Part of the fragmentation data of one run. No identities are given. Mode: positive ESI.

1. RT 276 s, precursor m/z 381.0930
peak_list = {105.0228: 6, 159.0832: 4, 163.0727: 5, 165.0387: 4, 211.1134: 4, 229.1687: 6, 241.1406: 5, 263.0428: 5, 267.1322: 5, 279.1425: 4, 301.0993: 6, 303.2148: 6, 331.2024: 4, 361.2887: 5, 365.1975: 5, 366.1701: 4, 379.2222: 6, 381.0928: 100}

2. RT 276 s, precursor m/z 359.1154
peak_list = {105.0357: 27, 121.0973: 8, 149.0121: 12, 149.0603: 100, 163.0728: 69, 164.0861: 12, 181.1231: 8, 187.1113: 11, 189.1207: 8, 193.0490: 100, 194.0533: 30, 195.1409: 10, 199.1374: 8, 201.1220: 9, 227.1205: 8, 293.2172: 8, 337.1991: 11, 357.1902: 20}

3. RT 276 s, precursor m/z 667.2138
peak_list = {337.0419: 3, 337.1031: 53, 338.1043: 16, 353.0275: 4, 353.1000: 100, 354.1001: 20, 365.1348: 4}

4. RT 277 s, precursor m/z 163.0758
peak_list = {105.0344: 22, 107.0717: 10, 163.0779: 100}

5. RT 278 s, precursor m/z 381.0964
peak_list = {105.0172: 18, 117.9683: 17, 149.0585: 32, 166.1279: 30, 189.0569: 20, 203.0453: 24, 223.0519: 21, 233.0810: 15, 234.0641: 15, 234.1473: 18, 266.1229: 20, 288.1626: 17, 339.2254: 20, 351.1526: 19, 359.2228: 20, 363.2524: 18, 379.2044: 80, 381.1005: 100}

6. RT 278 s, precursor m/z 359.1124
peak_list = {105.0323: 52, 106.0254: 12, 149.0614: 41, 163.0423: 24, 163.0760: 100, 165.1129: 15, 173.1082: 11, 177.1141: 17, 189.0866: 15, 189.1084: 12, 193.0571: 25, 197.1846: 13, 238.1280: 11, 243.2101: 13, 255.1807: 12, 259.1288: 11, 321.2093: 17, 341.1930: 15}

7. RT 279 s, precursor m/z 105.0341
peak_list = {105.0331: 100, 105.0636: 10}

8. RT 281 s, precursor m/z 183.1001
peak_list = {98.9683: 81, 109.1108: 77, 123.0793: 80, 142.9606: 97, 167.1415: 100}

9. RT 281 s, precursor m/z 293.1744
peak_list = {121.0990: 26, 123.0408: 19, 129.0856: 26, 141.0691: 27, 170.0364: 31, 177.0856: 25, 177.1271: 26, 183.0985: 33, 191.1117: 32, 197.0042: 28, 197.1186: 33, 202.1758: 33, 209.1175: 30, 275.2059: 33, 276.2141: 33, 277.2079: 54, 285.1119: 18, 293.1704: 100}

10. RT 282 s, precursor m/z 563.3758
peak_list = {217.1505: 6, 227.1263: 8, 233.0740: 8, 261.0807: 4, 261.1109: 4, 267.0358: 4, 305.1053: 4, 336.1227: 3, 337.1043: 6, 353.0938: 15, 353.1932: 4, 353.2302: 4, 354.1054: 7, 364.1927: 5, 401.2124: 4, 525.2448: 4, 561.3412: 8, 563.3767: 100}

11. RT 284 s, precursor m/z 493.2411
peak_list = {163.0742: 6, 173.1114: 4, 179.0054: 4, 194.0516: 5, 207.0985: 4, 244.0111: 5, 253.1582: 4, 259.0477: 4, 261.0684: 5, 265.1350: 4, 307.1270: 4, 338.0998: 5, 393.1728: 5, 443.3389: 5, 491.2080: 5, 491.2628: 7, 491.2976: 11, 493.2383: 100}

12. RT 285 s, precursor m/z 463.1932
peak_list = {95.0495: 5, 125.0970: 5, 135.1124: 4, 175.0204: 6, 221.1089: 5, 225.1185: 5, 233.0647: 10, 241.1446: 4, 255.1506: 7, 261.1056: 9, 295.0996: 5, 314.2156: 4, 341.1249: 5, 347.1061: 9, 351.1536: 5, 407.2645: 5, 444.1993: 5, 463.1910: 100}

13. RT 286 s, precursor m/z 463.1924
peak_list = {139.0490: 2, 167.0943: 2, 181.0885: 3, 183.1129: 3, 195.0311: 3, 233.0764: 7, 251.1549: 2, 255.1347: 3, 273.1333: 3, 307.1605: 3, 343.0945: 2, 347.0549: 2, 347.1095: 8, 371.2645: 2, 443.2672: 4, 461.2553: 4, 461.2921: 4, 463.1942: 100}

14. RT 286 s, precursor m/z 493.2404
peak_list = {117.0275: 34, 145.0878: 20, 149.0531: 28, 234.0659: 23, 235.1281: 25, 249.1018: 22, 263.0766: 30, 281.1424: 23, 283.1091: 20, 293.1494: 22, 337.1079: 70, 354.1566: 21, 405.2448: 21, 446.2791: 28, 473.3395: 25, 490.2529: 29, 491.3095: 30, 493.2353: 100}

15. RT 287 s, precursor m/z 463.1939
peak_list = {83.0836: 3, 149.0607: 5, 150.1261: 4, 173.0972: 3, 189.1308: 3, 233.0698: 6, 234.0913: 3, 251.1195: 3, 255.9692: 3, 265.1785: 4, 273.1298: 3, 305.1684: 3, 347.1124: 11, 425.3389: 3, 443.2661: 4, 461.1821: 3, 461.2855: 5, 463.1964: 100}

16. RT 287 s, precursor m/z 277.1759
peak_list = {93.0693: 100, 100.9472: 45, 125.1303: 64, 139.1100: 34, 161.1428: 70, 171.0901: 95, 171.1372: 76, 173.1312: 78, 177.1611: 95, 199.1039: 95, 209.0583: 97, 263.1777: 66}

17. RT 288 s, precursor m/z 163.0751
peak_list = {105.0345: 33, 163.0773: 100}

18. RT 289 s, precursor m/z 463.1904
peak_list = {111.1176: 5, 129.0278: 6, 159.0950: 5, 217.1128: 8, 239.1283: 7, 243.0850: 9, 255.1521: 6, 265.1208: 6, 269.1716: 5, 288.1541: 5, 332.2061: 7, 373.1386: 5, 425.2504: 8, 430.3447: 6, 443.2780: 8, 460.3699: 5, 461.2750: 7, 463.1940: 100}

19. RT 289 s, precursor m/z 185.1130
peak_list = {121.0964: 18, 167.1019: 17, 185.1133: 100}

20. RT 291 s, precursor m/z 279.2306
peak_list = {95.0825: 9, 96.0904: 9, 113.0912: 11, 123.1174: 9, 133.0995: 9, 135.1122: 14, 149.1346: 9, 153.1276: 13, 191.0861: 7, 209.1578: 7, 218.1823: 7, 223.1651: 9, 233.1263: 8, 233.2287: 8, 245.2303: 7, 261.2180: 24, 263.2070: 6, 279.2282: 100}

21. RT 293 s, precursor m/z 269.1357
peak_list = {81.0694: 2, 122.0735: 8, 123.0444: 6, 160.9770: 5, 164.0819: 7, 184.0683: 6, 205.1605: 6, 224.9159: 4, 233.1940: 6, 247.0123: 4, 251.1940: 14, 267.1557: 17, 267.2029: 5, 269.1349: 100}

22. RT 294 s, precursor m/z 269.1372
peak_list = {91.0552: 29, 97.0647: 53, 99.0788: 100, 109.0676: 81, 164.0813: 34, 170.0311: 44, 205.0970: 43, 215.1411: 18, 216.1498: 18, 223.1700: 28, 229.2123: 83, 234.1971: 40, 235.1609: 33, 237.0996: 38, 249.1316: 34, 251.1250: 36, 251.2061: 72, 267.1583: 30}

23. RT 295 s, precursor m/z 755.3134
peak_list = {169.1047: 6, 253.1562: 10, 254.1608: 6, 313.1714: 5, 365.1274: 6, 395.1820: 5, 439.2249: 6, 445.2493: 8, 455.2033: 6, 515.2267: 8, 575.2565: 7, 635.2767: 11, 636.2840: 7, 695.2802: 24, 696.2935: 11, 711.9289: 6, 753.2939: 6, 755.3036: 100}

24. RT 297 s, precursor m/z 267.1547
peak_list = {97.1018: 13, 123.1122: 16, 125.0968: 14, 139.1091: 9, 149.0120: 9, 149.1248: 15, 155.1458: 11, 168.1032: 15, 177.1315: 31, 178.9989: 15, 215.1071: 14, 220.1444: 14, 231.0577: 10, 248.1785: 10, 249.1408: 12, 251.1592: 11, 251.2011: 20, 267.1532: 100}

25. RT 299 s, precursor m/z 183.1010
peak_list = {97.9722: 11, 123.0750: 9, 159.9610: 11, 159.9800: 11, 183.0984: 100}

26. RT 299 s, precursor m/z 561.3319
peak_list = {185.1256: 23, 195.1043: 20, 211.1261: 20, 227.1242: 28, 247.0593: 19, 261.1079: 27, 279.1578: 32, 279.2324: 20, 337.1010: 74, 338.1053: 40, 355.2054: 38, 385.2210: 19, 402.1948: 19, 523.2684: 19, 559.2902: 26, 559.3287: 26, 559.3492: 25, 561.3312: 100}

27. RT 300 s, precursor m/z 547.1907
peak_list = {233.0770: 20, 307.0810: 10, 337.0330: 5, 337.1042: 100, 338.1082: 15, 339.1075: 4, 545.3449: 4}

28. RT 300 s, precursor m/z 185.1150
peak_list = {94.0677: 13, 116.9497: 14, 127.1443: 11, 143.9987: 16, 185.1149: 100}

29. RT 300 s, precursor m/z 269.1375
peak_list = {115.9799: 45, 117.0720: 59, 119.0870: 58, 123.0862: 59, 135.1040: 39, 161.1331: 39, 169.0137: 49, 206.1147: 46, 209.1094: 73, 233.1805: 45, 245.0750: 41, 247.0705: 54, 249.0726: 39, 249.1173: 84, 251.1548: 39, 251.2063: 100, 253.2086: 51, 267.1631: 70}

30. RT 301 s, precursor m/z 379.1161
peak_list = {97.1051: 3, 127.1523: 2, 135.0551: 2, 137.0606: 2, 155.0742: 3, 166.1217: 4, 187.0251: 2, 231.0658: 2, 233.1166: 2, 243.2182: 3, 251.1221: 2, 257.0786: 2, 261.1131: 2, 343.1713: 2, 361.2508: 2, 377.1071: 2, 377.1867: 2, 379.1145: 100}

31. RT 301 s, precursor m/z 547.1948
peak_list = {233.0770: 20, 234.0761: 5, 307.0903: 5, 337.1013: 100, 338.1052: 19, 359.2511: 4, 387.2476: 8, 529.3329: 4}

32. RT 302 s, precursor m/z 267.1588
peak_list = {109.1004: 13, 155.1090: 13, 157.0181: 13, 159.0295: 8, 167.0914: 7, 194.0748: 9, 199.0827: 11, 213.0212: 7, 231.1612: 9, 233.1585: 14, 245.1008: 8, 249.1450: 8, 249.1827: 5, 250.1655: 7, 265.2192: 6, 265.2536: 8, 267.1559: 100}

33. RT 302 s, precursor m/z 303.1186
peak_list = {132.9759: 12, 149.0691: 15, 163.0909: 14, 181.1275: 8, 190.0456: 10, 193.1659: 13, 211.2021: 10, 247.1967: 9, 256.1398: 10, 261.1173: 11, 283.1819: 12, 285.2321: 11, 295.1951: 13, 301.1137: 6, 303.1180: 100}

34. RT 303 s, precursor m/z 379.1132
peak_list = {97.0610: 90, 122.0973: 60, 145.0964: 73, 147.0407: 71, 164.1091: 69, 212.0535: 55, 277.2037: 77, 287.1659: 65, 292.1097: 88, 293.2309: 92, 319.1950: 73, 335.2057: 57, 337.1606: 58, 361.2682: 66, 363.1952: 56, 363.2407: 64, 377.2045: 100, 377.2322: 84}

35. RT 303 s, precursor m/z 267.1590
peak_list = {107.0806: 53, 108.0929: 65, 148.0844: 82, 163.0762: 88, 193.1856: 54, 196.9980: 49, 209.1951: 100, 215.0064: 47, 231.2105: 54, 232.1701: 44, 233.1918: 37, 243.0137: 67, 248.0518: 54, 249.1198: 45, 250.1531: 56, 251.1254: 51, 251.1978: 64, 265.2417: 64}

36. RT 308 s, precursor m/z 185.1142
peak_list = {123.0817: 17, 149.0603: 14, 163.1010: 11, 174.9216: 15, 185.1139: 100}

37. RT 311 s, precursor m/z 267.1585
peak_list = {83.0769: 87, 141.1139: 88, 147.1180: 79, 198.0922: 99, 215.0238: 49, 221.1626: 65, 223.1660: 100, 243.0539: 51, 249.1858: 72, 250.1112: 81, 251.2131: 49, 252.0962: 50, 265.1047: 71, 265.1469: 65}

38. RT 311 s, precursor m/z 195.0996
peak_list = {89.0617: 23, 109.0677: 30, 109.1001: 22, 121.0636: 25, 133.0896: 27, 195.0971: 100}

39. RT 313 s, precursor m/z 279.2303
peak_list = {81.0538: 16, 97.0889: 12, 127.0915: 14, 135.1194: 12, 139.0667: 14, 151.0715: 13, 155.0737: 12, 179.1252: 18, 187.0976: 12, 188.1508: 11, 233.1296: 24, 237.1766: 12, 239.0574: 14, 261.2219: 18, 263.2320: 15, 273.1362: 12, 277.1365: 12, 279.2265: 100}

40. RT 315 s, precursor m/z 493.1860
peak_list = {103.0401: 17, 105.0390: 16, 197.0154: 19, 233.0840: 23, 234.0446: 17, 279.1248: 13, 319.0875: 16, 324.0975: 13, 337.0927: 14, 338.0929: 15, 339.0656: 20, 425.2556: 13, 433.2260: 14, 473.2857: 14, 491.0909: 14, 491.2020: 17, 491.2404: 31, 493.1869: 100}

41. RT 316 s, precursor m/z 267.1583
peak_list = {99.0826: 14, 149.1345: 16, 150.0506: 16, 191.1070: 13, 207.1245: 9, 226.0337: 12, 248.2284: 18, 249.1380: 8, 251.1977: 18, 265.1699: 15, 265.2369: 11, 267.1550: 100}

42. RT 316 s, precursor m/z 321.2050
peak_list = {83.0482: 4, 165.0673: 6, 173.0981: 8, 177.0870: 5, 231.0893: 5, 249.2339: 5, 253.0815: 8, 253.1272: 7, 258.9207: 5, 263.0899: 6, 269.1416: 6, 302.2261: 5, 303.2051: 5, 305.2141: 6, 308.1354: 4, 315.0597: 4, 319.2424: 5, 321.2039: 100}

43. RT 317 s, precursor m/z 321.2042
peak_list = {97.0577: 35, 101.0632: 40, 121.1026: 45, 177.0939: 30, 178.0976: 27, 198.1824: 39, 199.1348: 35, 200.0735: 39, 203.0983: 28, 231.0459: 27, 241.1587: 33, 259.1635: 100, 280.0105: 45, 287.1837: 34, 296.7551: 31, 302.2811: 37, 305.1625: 36, 319.3182: 87}

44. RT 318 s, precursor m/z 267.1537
peak_list = {149.1006: 6, 155.0626: 8, 167.1780: 7, 205.1137: 6, 209.1143: 6, 210.1805: 6, 248.1702: 5, 249.1412: 11, 249.1858: 5, 249.2147: 9, 265.1331: 17, 265.1811: 14, 267.1572: 100}

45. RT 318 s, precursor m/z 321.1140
peak_list = {161.1254: 14, 173.0779: 14, 198.1427: 15, 261.1482: 15, 271.1198: 14, 278.1826: 13, 283.2302: 16, 284.2714: 25, 301.2972: 40, 302.3045: 23, 305.2532: 20, 317.1494: 12, 317.1932: 11, 318.2962: 11, 319.1780: 20, 319.2112: 18, 319.2563: 15, 319.3011: 100}

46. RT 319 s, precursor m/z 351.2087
peak_list = {105.0338: 15, 125.0984: 17, 149.0303: 16, 181.0361: 17, 201.1388: 14, 209.1565: 13, 229.0831: 21, 243.1092: 21, 248.1578: 15, 249.1156: 19, 263.1284: 18, 285.0546: 17, 289.1015: 15, 292.1860: 17, 311.1693: 18, 347.0583: 17, 349.1924: 71, 351.2096: 100}

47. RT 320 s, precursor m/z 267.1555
peak_list = {94.0721: 71, 125.0934: 73, 136.0917: 86, 168.1434: 66, 175.1477: 100, 195.1389: 66, 219.1131: 56, 223.0236: 56, 223.1926: 70, 231.1279: 90, 236.9161: 29, 237.1299: 35, 246.0497: 52, 249.1137: 79, 265.2083: 49}

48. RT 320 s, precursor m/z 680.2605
peak_list = {337.0395: 3, 337.1014: 44, 338.1104: 11, 365.1344: 100, 366.1414: 26, 367.1447: 5, 367.2050: 7}

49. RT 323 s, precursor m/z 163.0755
peak_list = {101.0899: 18, 105.0338: 24, 163.0720: 100}

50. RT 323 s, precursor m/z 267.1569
peak_list = {100.0697: 30, 173.0924: 29, 183.1065: 25, 187.0713: 25, 195.0862: 20, 218.1516: 31, 249.1405: 100, 251.1083: 27, 251.1909: 24}

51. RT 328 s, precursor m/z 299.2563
peak_list = {95.0862: 35, 97.1037: 40, 113.1007: 20, 125.1602: 20, 127.1509: 22, 129.0912: 20, 163.1506: 29, 179.1418: 39, 181.1591: 20, 227.0618: 18, 245.2210: 26, 263.2397: 43, 264.2346: 23, 279.2158: 43, 281.2232: 29, 281.2547: 39, 297.2062: 18, 299.2542: 100}

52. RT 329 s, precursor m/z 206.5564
peak_list = {105.0156: 22, 105.0331: 100, 162.0096: 12, 179.0007: 14, 189.1611: 8, 190.1745: 9, 196.9478: 18, 196.9995: 32}

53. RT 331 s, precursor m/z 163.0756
peak_list = {101.0939: 8, 105.0188: 20, 105.0339: 34, 106.0318: 5, 107.0720: 7, 163.0727: 100}

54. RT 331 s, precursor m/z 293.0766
peak_list = {101.0511: 3, 105.0117: 4, 105.0420: 5, 109.0978: 3, 125.0972: 4, 149.0610: 10, 157.0889: 4, 175.1519: 4, 178.0586: 4, 179.1449: 5, 189.1154: 4, 194.1277: 4, 197.1362: 4, 217.1405: 3, 269.0844: 4, 276.1860: 3, 291.1939: 4, 293.0794: 100}

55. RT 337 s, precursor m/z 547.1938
peak_list = {233.0789: 31, 234.0768: 3, 337.1043: 100, 337.2405: 6, 338.0439: 3, 338.1053: 25, 423.1431: 4, 511.3339: 3, 545.1764: 7, 545.2534: 3, 545.3482: 5}

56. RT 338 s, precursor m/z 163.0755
peak_list = {105.0323: 27, 105.1090: 6, 107.0520: 13, 107.0675: 19, 163.0723: 100}

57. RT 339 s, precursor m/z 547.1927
peak_list = {233.0794: 15, 337.1025: 100, 337.2389: 3, 338.1050: 20, 339.1201: 4, 545.1757: 7, 545.3624: 6}

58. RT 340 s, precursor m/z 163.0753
peak_list = {105.0325: 50, 106.0423: 20, 107.0727: 22, 163.0733: 100}

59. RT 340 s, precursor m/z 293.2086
peak_list = {78.9279: 9, 113.0933: 6, 125.0608: 11, 151.0904: 10, 165.1162: 15, 181.1285: 9, 185.1373: 12, 209.1236: 7, 216.0059: 8, 225.0950: 8, 231.2117: 9, 257.1890: 8, 265.2225: 12, 275.1773: 10, 291.0916: 7, 291.1387: 7, 291.1900: 13, 293.2044: 100}

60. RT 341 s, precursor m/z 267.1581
peak_list = {95.0866: 38, 99.0615: 45, 120.0711: 39, 141.0790: 28, 141.1219: 32, 153.1362: 58, 189.1762: 29, 195.1060: 35, 207.0746: 39, 207.1703: 34, 211.0160: 23, 239.0939: 29, 239.9884: 28, 247.2293: 31, 249.1412: 40, 251.1986: 100, 262.0152: 38, 265.1695: 32}

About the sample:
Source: Homo sapiens
MS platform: maXis
Method: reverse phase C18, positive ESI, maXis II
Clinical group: deceased
Material: skin swab
Treatment: decomposition of donor body outdoors
Extract: 80% methanol
Title: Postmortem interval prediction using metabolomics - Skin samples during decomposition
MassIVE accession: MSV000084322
